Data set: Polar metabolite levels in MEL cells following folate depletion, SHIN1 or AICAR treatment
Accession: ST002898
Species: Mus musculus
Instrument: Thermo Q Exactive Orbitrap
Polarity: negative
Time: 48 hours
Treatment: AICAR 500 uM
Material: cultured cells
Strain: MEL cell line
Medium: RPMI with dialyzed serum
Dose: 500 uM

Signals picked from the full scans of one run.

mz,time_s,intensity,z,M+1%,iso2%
335.042,490,2.1e6,1,14,-
403.555,490,1.7e6,2,30,-
117.019,490,1.2e6,-,-,-
239.003,490,1.2e6,-,-,-
307.047,492,1.5e7,1,11,2
94.980,492,4.8e6,-,-,-
306.051,492,3.6e6,-,-,-
128.983,492,2.6e6,-,-,-
170.052,492,1.9e6,-,-,-
164.038,492,1.1e6,-,-,-
173.017,495,1.3e6,-,-,-
163.024,497,2.3e7,1,5,-
201.051,497,1.0e7,1,7,-
103.003,497,5.5e6,-,-,-
75.009,497,5.4e6,-,-,-
486.109,501,1.2e6,-,-,-
135.035,504,2.5e7,-,-,-
165.040,504,1.5e7,-,-,-
134.989,504,4.3e6,-,-,-
135.018,504,3.9e6,-,-,-
391.000,504,2.6e6,-,-,-
309.063,504,1.5e6,-,-,-
135.030,506,4.4e9,1,5,1
279.052,506,6.0e8,1,9,2
278.056,506,1.5e8,-,-,-
313.023,506,4.9e7,1,8,4
271.066,506,4.5e7,1,9,-
431.049,506,3.9e7,1,16,-
295.012,506,3.5e7,1,9,3
89.024,506,1.1e7,-,-,-
293.048,506,1.1e7,1,12,-
117.019,506,1.0e7,-,-,-
245.042,506,7.4e6,-,-,-
429.073,506,1.9e6,-,-,-
135.411,506,1.3e6,-,-,-
135.036,508,2.3e7,-,-,-
135.037,508,7.2e6,-,-,-
135.039,508,5.1e6,-,-,-
96.969,508,5.0e6,-,-,-
134.987,508,4.1e6,-,-,-
135.045,508,3.3e6,-,-,-
135.047,508,3.0e6,-,-,-
130.999,508,1.7e6,-,-,-
315.056,510,2.5e6,-,-,-
281.050,513,3.6e7,1,10,-
192.988,513,1.5e6,-,-,-
96.970,515,1.1e7,-,-,-
145.008,515,5.0e6,-,-,-
145.019,515,4.5e6,-,-,-
214.996,515,4.1e6,-,-,-
71.014,515,2.6e6,-,-,-
216.993,515,1.4e6,-,-,-
196.985,515,1.2e6,-,-,-
197.807,515,1.1e6,-,-,-
145.014,517,8.4e8,1,6,1
291.035,517,2.4e7,1,10,2
191.019,517,2.0e7,1,7,1
115.003,517,1.9e7,1,4,-
180.991,517,1.4e7,1,6,36
129.019,517,1.1e7,1,4,-
87.009,517,4.1e6,-,-,-
98.967,517,4.0e6,-,-,-
144.006,517,2.5e6,-,-,-
202.972,517,1.4e6,-,-,-
335.042,520,1.5e7,1,11,65
136.033,520,7.7e6,-,-,-
289.037,520,7.4e6,1,12,-
323.042,520,4.4e6,1,11,-
334.046,520,3.8e6,-,-,-
215.032,520,1.9e6,-,-,-
391.032,520,1.8e6,-,-,-
288.040,520,1.7e6,-,-,-
345.027,520,1.6e6,-,-,-
379.032,520,1.4e6,-,-,-
134.046,522,1.3e6,-,-,-
161.009,526,5.8e6,1,5,-
275.040,526,3.8e6,1,10,2
118.051,529,4.1e6,1,4,-
308.098,529,4.0e6,1,12,-
141.030,529,2.3e6,-,-,-
207.051,529,1.6e6,-,-,-
345.074,531,6.5e6,1,13,3
87.009,531,2.4e6,-,-,-
154.062,531,2.0e6,1,8,-
344.078,531,1.6e6,-,-,-
315.056,531,1.5e6,1,9,-
350.072,531,1.1e6,-,-,-
201.051,533,2.3e7,1,7,1
153.019,533,2.5e6,1,6,-
171.006,535,4.2e7,1,3,-
318.095,535,3.6e7,1,10,2
197.022,535,7.7e6,1,5,2
375.085,535,1.3e6,1,14,-
130.051,538,2.2e7,1,6,1
256.095,538,8.2e6,1,9,1
428.109,538,2.4e6,1,13,10
242.079,538,1.8e6,1,9,-
226.048,538,1.5e6,-,-,-
165.040,540,5.0e7,1,6,-
309.063,540,2.6e7,1,9,2
88.040,540,1.6e7,1,3,-
339.074,540,1.1e7,1,12,-
308.067,540,6.4e6,-,-,-
338.077,540,2.6e6,-,-,-
75.009,540,1.9e6,-,-,-
353.089,540,1.7e6,1,14,-
155.994,542,1.0e7,1,5,1
89.024,542,2.3e6,1,4,-
323.079,544,2.5e6,1,12,-
105.019,547,3.6e6,-,-,-
374.114,547,2.3e6,1,16,-
185.020,549,4.9e6,1,6,-
113.035,549,3.9e6,-,-,-
318.083,549,1.5e6,1,14,-
259.009,549,1.4e6,1,11,-
147.029,549,1.2e6,1,7,-
304.067,553,9.7e6,1,11,-
346.055,553,2.3e6,1,11,-
131.046,553,1.3e6,-,-,-
291.035,553,1.1e6,-,-,-
145.062,556,7.2e7,1,6,1
127.051,556,4.5e6,1,5,2
167.043,556,1.7e6,1,4,-
662.102,558,6.3e6,1,25,6
128.035,558,5.9e6,1,6,-
319.047,558,5.8e6,1,12,-
318.051,558,1.2e6,-,-,-
115.003,560,4.1e6,-,-,-
540.052,560,3.0e6,1,19,4
351.057,560,1.6e6,-,-,-
131.046,563,2.6e7,1,4,1
231.062,563,1.1e6,1,9,-
175.024,565,2.0e8,1,7,1
359.042,565,2.8e6,1,15,4
174.017,565,2.8e6,-,-,-
115.023,565,2.2e6,-,-,-
141.006,565,1.6e6,-,-,-
362.036,567,3.7e7,1,14,3
86.025,567,4.3e6,1,4,-
105.019,567,2.7e6,-,-,-
278.998,567,1.1e6,-,-,-
186.013,569,1.7e6,-,-,-
186.011,569,1.2e6,-,-,-
186.004,572,2.7e8,1,7,1
114.019,572,1.1e8,1,4,1
373.016,572,2.8e7,1,14,3
141.007,572,5.1e6,1,6,-
394.998,572,3.2e6,1,14,-
142.014,572,3.1e6,-,-,-
188.056,572,1.2e6,-,-,-
94.980,574,5.6e6,-,-,-
389.011,574,1.8e6,1,19,-
207.986,574,1.4e6,1,9,-
74.024,579,2.8e6,-,-,-
104.035,581,3.6e6,-,-,-
306.076,583,3.0e7,1,11,4
74.025,583,5.0e6,1,3,-
382.100,583,3.6e6,1,18,-
134.047,583,1.3e6,-,-,-
214.048,585,1.8e7,1,5,1
318.046,585,1.4e7,1,12,2
94.980,585,6.1e6,-,-,-
193.035,585,5.4e6,1,6,-
173.009,585,4.6e6,1,5,-
105.019,585,4.2e6,-,-,-
203.019,585,4.2e6,1,8,-
318.083,585,2.5e6,1,13,-
161.009,585,1.5e6,-,-,-
146.039,588,2.1e6,-,-,-
168.027,588,2.0e6,1,8,-
305.051,588,1.2e6,-,-,-
146.046,590,3.3e8,1,6,1
128.035,590,4.4e7,1,5,1
102.056,590,1.6e7,1,4,-
96.969,590,1.4e7,-,-,-
152.059,590,3.7e6,-,-,-
174.040,590,1.9e6,-,-,-
315.080,590,1.8e6,1,12,-
78.959,590,1.3e6,-,-,-
329.111,592,6.7e6,1,12,-
152.011,592,1.2e6,-,-,-
408.078,594,1.8e7,1,15,3
244.059,594,1.7e7,1,6,2
182.058,594,1.6e7,1,4,1
122.985,594,2.1e6,-,-,-
88.040,597,2.1e6,-,-,-
115.003,597,1.9e6,1,5,-
132.030,599,1.1e8,1,5,1
137.040,599,3.4e6,-,-,-
315.096,599,1.3e6,-,-,-
75.009,601,3.7e6,1,2,-
279.052,601,3.4e6,1,8,-
308.079,601,2.5e6,1,11,-
337.105,601,2.5e6,1,12,-
364.069,601,1.7e6,1,13,-
335.042,601,1.3e6,1,12,-
129.019,601,1.3e6,-,-,-
154.012,601,1.3e6,-,-,-
322.078,603,3.2e6,1,11,-
435.078,603,2.9e6,1,16,4
164.056,606,3.6e7,1,6,1
274.056,606,6.2e6,1,10,2
337.055,610,1.3e8,1,10,2
675.121,610,6.7e6,1,24,7
426.022,610,6.5e6,1,11,5
125.047,610,3.0e6,1,4,-
211.001,610,1.5e6,1,6,-
359.037,610,1.3e6,1,10,-
147.030,615,7.1e6,1,5,1
89.024,615,4.8e6,1,3,-
117.019,615,4.4e6,1,4,-
128.035,615,2.1e6,-,-,-
606.074,617,1.1e7,1,18,6
302.533,617,2.3e6,2,26,-
94.980,619,5.1e6,-,-,-
105.019,619,4.1e6,-,-,-
613.141,619,2.1e6,1,24,6
100.004,619,1.3e6,-,-,-
231.014,622,1.4e6,1,9,-
87.009,622,1.3e6,-,-,-
258.038,622,1.2e6,-,-,-
191.019,624,6.4e6,1,7,1
129.019,624,3.5e6,1,6,1
209.030,624,1.3e6,1,7,-
231.051,624,1.2e6,1,9,-
163.025,631,3.9e6,1,5,1
207.014,631,3.3e6,1,6,1
347.039,633,1.6e6,1,9,-
321.027,638,2.8e6,1,10,-
185.020,640,1.4e6,1,7,-
105.019,642,1.3e8,-,-,-
206.030,645,4.4e6,1,7,-
174.004,645,4.1e6,1,6,-
96.969,645,3.9e6,-,-,-
392.027,645,3.2e6,1,11,-
130.014,645,3.0e6,1,7,-
112.004,645,2.4e6,1,4,-
86.025,645,2.3e6,-,-,-
396.971,645,1.9e6,1,14,15
259.022,645,1.6e6,1,8,-
363.001,647,9.9e7,1,11,3
362.005,647,2.4e7,-,-,-
177.004,647,2.4e7,1,6,2
106.022,647,4.5e6,-,-,-
355.015,647,3.9e6,1,10,3
114.019,647,2.0e6,-,-,-
107.023,647,1.2e6,-,-,-
133.014,649,7.7e7,1,5,1
319.011,649,1.4e7,1,9,2
115.003,649,6.7e6,1,4,-
94.980,649,5.7e6,-,-,-
318.015,649,3.4e6,-,-,-
158.009,649,2.4e6,-,-,-
275.021,649,1.3e6,-,-,-
170.993,652,1.4e6,-,-,-
179.056,654,1.2e7,1,6,-
349.021,654,1.3e6,-,-,-
321.046,654,1.2e6,1,12,-
393.011,656,5.5e7,1,13,4
392.015,656,1.3e7,-,-,-
75.009,658,1.1e7,1,3,-
423.022,663,1.8e8,1,14,4
422.026,663,4.4e7,-,-,-
135.035,663,4.5e6,-,-,-
135.024,663,4.4e6,-,-,-
135.034,663,3.9e6,-,-,-
437.018,663,2.6e6,1,19,-
135.037,663,2.4e6,-,-,-
438.982,663,2.1e6,1,21,-
88.988,663,2.0e6,-,-,-
207.003,663,1.2e6,-,-,-
135.030,665,6.7e8,1,5,1
207.014,665,1.8e8,1,7,2
735.981,665,9.8e6,1,32,20
415.036,665,7.6e6,1,12,5
647.005,665,2.0e6,-,-,-
72.993,665,1.4e6,-,-,-
89.006,665,1.2e6,-,-,-
437.005,665,1.2e6,1,31,-
505.987,667,6.7e7,1,12,3
263.474,667,2.4e7,2,21,-
527.956,667,1.6e7,1,26,14
426.021,667,7.6e6,1,11,-
367.486,667,4.1e6,2,42,-
516.972,667,3.5e6,2,47,-
456.992,667,3.3e6,1,17,-
264.472,667,2.8e6,-,-,-
117.019,667,2.4e6,-,-,-
89.024,667,2.1e6,-,-,-
128.035,667,1.4e6,-,-,-
135.022,667,1.3e6,-,-,-
135.038,667,1.2e6,-,-,-
78.959,667,1.2e6,-,-,-
228.983,667,1.1e6,-,-,-
565.048,670,2.9e6,1,19,-
87.008,670,1.2e6,-,-,-
176.020,672,1.4e7,1,5,-
104.035,672,1.0e7,1,4,-
134.047,672,7.9e6,-,-,-
163.024,672,1.7e6,-,-,-
392.027,674,1.2e6,-,-,-
423.052,674,1.2e6,-,-,-
228.996,677,1.3e6,-,-,-
175.036,681,1.3e7,1,6,-
132.030,681,1.2e7,1,4,-
89.024,681,1.3e6,-,-,-
186.046,683,2.4e6,2,19,-
259.022,683,2.2e6,1,7,-
581.122,683,1.6e6,1,23,-
373.100,686,2.2e7,1,14,2
94.980,686,5.5e6,-,-,-
184.985,688,1.9e6,-,-,-
118.998,692,3.0e7,1,3,1
335.006,692,2.1e7,1,10,3
334.010,692,5.3e6,-,-,-
246.990,692,2.2e6,-,-,-
75.009,692,2.1e6,-,-,-
535.083,697,1.3e6,2,32,-
351.037,699,2.6e6,1,11,4
338.066,704,4.0e6,1,11,4
88.988,704,3.0e6,-,-,-
165.040,711,3.7e6,1,6,-
209.030,711,3.0e6,1,6,2
313.003,711,1.9e6,1,5,4
336.057,711,1.6e6,1,11,-
166.975,711,1.5e6,-,-,-
158.009,711,1.2e6,1,4,-
88.988,715,5.1e7,-,-,-
305.068,715,1.8e7,2,25,-
220.939,715,1.2e7,1,3,3
210.972,715,3.5e6,1,1,3
148.954,715,2.3e6,-,-,-
298.916,715,1.6e6,-,-,-
306.066,715,1.4e6,2,29,-
611.146,718,3.5e7,1,24,10
617.153,718,2.0e6,1,21,10
270.938,718,1.4e6,-,-,-
88.988,720,4.4e7,-,-,-
288.949,720,2.0e6,-,-,-
423.022,724,5.1e6,1,14,-
351.037,724,2.3e6,-,-,-
204.999,724,1.3e6,1,7,-
422.026,724,1.3e6,-,-,-
496.987,727,6.3e6,1,11,3
518.956,728,3.4e6,1,21,14
96.960,729,4.0e6,-,-,-
258.974,729,2.3e6,2,23,-
194.927,729,2.0e6,-,-,-
174.040,729,1.9e6,1,6,-
336.049,729,1.5e6,1,15,-
482.961,731,5.5e6,1,11,4
504.929,731,2.3e6,1,22,12
251.961,731,1.9e6,2,22,-
173.009,734,4.6e6,1,7,1
129.019,734,2.2e6,1,5,-
191.019,736,7.2e7,1,7,1
338.988,736,7.1e6,1,6,3
111.008,736,4.8e6,1,5,-
294.993,736,2.6e6,1,6,3
94.980,738,4.7e6,-,-,-
372.970,738,2.1e6,1,13,6
360.057,738,1.1e6,1,14,-
135.030,743,2.3e7,1,4,1
423.022,743,2.0e7,-,-,-
351.037,743,1.8e7,-,-,-
279.052,743,4.1e6,-,-,-
207.014,743,3.1e6,-,-,-
94.980,748,5.0e6,-,-,-
354.061,748,4.4e6,1,10,4
186.004,750,3.1e6,1,7,-
105.019,750,2.3e6,-,-,-
481.977,750,2.0e6,1,10,3
251.469,750,1.5e6,2,19,-
114.019,750,1.4e6,-,-,-
337.041,750,1.2e6,1,12,3
145.014,750,1.2e6,-,-,-
390.068,759,1.3e7,1,16,3
319.030,762,1.7e6,-,-,-
344.026,771,6.2e6,1,13,3
304.061,773,1.6e6,1,10,4
116.983,780,3.7e6,1,4,1
334.041,783,3.4e6,1,13,3
320.026,786,3.0e6,1,11,3
94.980,788,4.6e6,-,-,-
465.093,788,1.2e6,1,20,3
521.982,789,4.1e6,1,12,4
543.951,789,3.0e6,1,26,15
271.472,789,1.6e6,2,22,-
94.980,791,4.2e6,-,-,-
453.066,796,4.5e6,1,15,3
226.029,796,3.2e6,2,14,-
94.981,799,3.7e6,-,-,-
347.025,801,2.7e6,1,13,3
186.004,810,2.8e6,1,6,-
114.019,810,1.2e6,-,-,-
127.003,819,1.9e6,1,5,1
94.980,826,4.9e6,-,-,-
173.104,835,1.1e7,1,7,-
173.009,835,1.8e6,1,7,1
131.082,835,1.7e6,1,5,-
